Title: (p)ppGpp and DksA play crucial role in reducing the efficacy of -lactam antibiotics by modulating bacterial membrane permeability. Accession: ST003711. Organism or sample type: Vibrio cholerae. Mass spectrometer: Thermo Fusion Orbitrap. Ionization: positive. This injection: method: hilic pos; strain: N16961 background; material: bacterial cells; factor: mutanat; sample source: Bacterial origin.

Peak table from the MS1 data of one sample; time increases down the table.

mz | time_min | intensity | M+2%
720.1724 | 2.67 | 6.7e3 | -
791.5730 | 2.67 | 6.4e3 | -
581.5579 | 2.67 | 6.3e3 | -
252.9732 | 2.67 | 6.1e3 | -
768.0655 | 2.67 | 5.9e3 | -
688.5642 | 2.67 | 4.9e3 | -
351.5106 | 2.67 | 4.5e3 | -
472.5554 | 2.70 | 6.3e4 | -
471.5570 | 2.70 | 6.2e4 | -
608.0588 | 2.70 | 6.0e4 | -
604.0650 | 2.70 | 5.6e4 | -
445.0552 | 2.70 | 5.5e4 | -
364.5520 | 2.70 | 5.4e4 | -
337.0516 | 2.70 | 3.4e4 | -
311.5487 | 2.70 | 2.9e4 | -
367.5475 | 2.70 | 2.8e4 | -
714.5636 | 2.70 | 2.6e4 | -
869.0808 | 2.70 | 2.6e4 | -
291.0382 | 2.70 | 2.2e4 | -
475.5511 | 2.70 | 2.1e4 | -
711.5684 | 2.70 | 1.9e4 | -
313.5457 | 2.70 | 1.8e4 | -
368.5460 | 2.70 | 1.7e4 | -
73.0343 | 2.70 | 1.5e4 | -
449.0491 | 2.70 | 1.5e4 | -
550.5616 | 2.70 | 1.3e4 | -
236.0379 | 2.70 | 1.1e4 | -
198.0642 | 2.70 | 1.1e4 | -
717.5595 | 2.70 | 8.0e3 | -
708.0353 | 2.70 | 7.5e3 | -
141.0669 | 2.70 | 7.1e3 | -
577.5640 | 2.70 | 6.2e3 | -
365.0504 | 2.70 | 5.2e3 | -
114.0662 | 2.70 | 4.3e3 | -
474.0524 | 2.70 | 4.3e3 | -
366.5490 | 2.72 | 5.9e4 | -
234.0408 | 2.72 | 4.2e4 | -
341.0453 | 2.72 | 3.6e4 | -
363.5535 | 2.72 | 3.6e4 | -
194.0701 | 2.72 | 3.3e4 | -
